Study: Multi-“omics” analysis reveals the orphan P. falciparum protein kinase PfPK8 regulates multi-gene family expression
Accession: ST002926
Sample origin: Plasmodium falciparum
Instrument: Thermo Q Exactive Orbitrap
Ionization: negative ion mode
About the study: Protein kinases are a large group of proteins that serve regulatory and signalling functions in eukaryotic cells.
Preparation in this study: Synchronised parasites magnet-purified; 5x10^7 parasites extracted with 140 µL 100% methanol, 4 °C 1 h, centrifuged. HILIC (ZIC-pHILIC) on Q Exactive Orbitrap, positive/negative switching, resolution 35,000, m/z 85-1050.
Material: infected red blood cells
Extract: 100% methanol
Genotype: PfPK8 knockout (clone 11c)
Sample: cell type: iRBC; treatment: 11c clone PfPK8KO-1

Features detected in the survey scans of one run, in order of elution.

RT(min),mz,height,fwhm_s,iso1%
15.79,863.451,5.9e4,5,-
15.81,954.977,4.5e5,9,15
15.81,379.008,4.2e5,10,-
15.81,759.023,3.8e5,8,-
15.81,476.985,3.8e5,12,-
15.81,139.997,3.5e5,7,-
15.81,112.994,2.4e5,15,-
15.81,520.027,2.1e5,9,-
15.81,900.042,1.5e5,8,-
15.81,835.480,1.5e5,9,-
15.81,112.975,1.3e5,8,-
15.81,238.014,1.3e5,4,-
15.81,112.979,1.1e5,6,-
15.81,645.472,8.8e4,7,-
15.81,246.146,8.7e4,11,-
15.81,422.051,7.9e4,7,-
15.81,976.497,6.0e4,7,-
15.81,158.082,5.8e4,88,-
15.81,666.993,5.5e4,5,-
15.83,857.001,5.2e5,9,14
15.83,618.004,4.6e5,9,11
15.83,998.020,1.8e5,8,-
15.83,661.047,1.6e5,6,-
15.83,1095.997,1.6e5,7,-
15.83,786.489,1.3e5,7,-
15.83,386.016,1.2e5,12,-
15.83,139.994,1.1e5,5,-
15.83,1003.965,1.1e5,8,-
15.83,905.990,1.1e5,6,-
15.83,1025.486,8.5e4,6,-
15.83,802.065,7.7e4,8,-
15.83,1123.464,7.3e4,6,-
15.83,303.013,6.3e4,10,-
15.83,237.125,6.3e4,313,-
15.83,743.951,6.2e4,8,-
15.83,1172.454,6.1e4,8,-
15.83,754.438,5.9e4,6,-
15.84,737.502,9.7e4,6,-
15.84,140.033,6.5e4,11,-
15.86,140.029,1.4e5,10,-
15.86,339.179,9.1e4,17,-
15.86,328.115,9.1e4,13,-
15.86,172.559,6.9e4,6,-
15.86,933.913,6.0e4,9,-
15.86,976.958,6.0e4,9,-
15.87,112.977,1.8e5,9,-
15.87,112.997,1.2e5,10,-
15.87,334.126,1.2e5,12,-
15.87,400.991,9.2e4,10,-
15.87,194.927,9.2e4,6,-
15.87,737.961,8.1e4,8,-
15.87,194.971,6.4e4,10,-
15.89,346.126,5.3e5,12,17
15.89,444.103,1.8e5,12,-
15.89,360.117,1.2e5,10,-
15.89,498.967,8.5e4,11,-
15.89,792.896,8.3e4,11,-
15.89,835.935,7.6e4,10,-
15.91,259.971,2.1e5,14,-
15.91,694.919,1.5e5,14,-
15.91,596.943,8.4e4,11,-
15.91,367.065,7.2e4,11,-
15.91,297.955,5.6e4,10,-
15.92,455.926,1.5e5,16,-
15.92,651.877,8.3e4,12,-
15.94,357.949,2.0e5,16,-
15.94,472.169,1.6e5,19,-
15.94,194.966,1.1e5,4,-
15.94,553.901,1.0e5,12,-
15.94,161.994,5.4e4,17,-
15.95,254.914,1.7e5,35,-
15.95,510.859,7.0e4,9,-
15.95,236.903,6.1e4,17,-
15.95,430.053,5.4e4,8,-
15.97,314.906,2.8e5,15,-
15.97,412.883,2.2e5,14,-
15.97,454.976,6.0e4,11,-
15.97,428.855,5.4e4,11,-
15.98,282.021,3.5e5,13,22
15.98,484.987,1.5e5,10,-
16.00,216.928,3.1e5,61,-
16.00,663.028,2.2e5,10,19
16.00,112.977,2.1e5,8,-
16.00,782.981,7.8e4,9,-
16.00,761.005,6.7e4,7,-
16.02,203.068,4.0e5,12,-
16.02,685.008,1.1e5,12,28
16.02,587.030,7.8e4,11,-
16.03,105.936,7.7e4,313,-
16.03,388.184,7.0e4,13,-
16.05,94.980,2.8e5,11,-
16.05,152.986,1.2e5,16,-
16.05,527.958,9.8e4,23,29
16.05,198.918,7.5e4,18,-
16.05,782.026,7.2e4,12,-
16.05,603.965,7.0e4,17,-
16.06,836.961,8.7e4,12,-
16.06,426.022,7.5e4,23,-
16.06,684.050,7.1e4,11,-
16.06,164.072,5.6e4,348,-
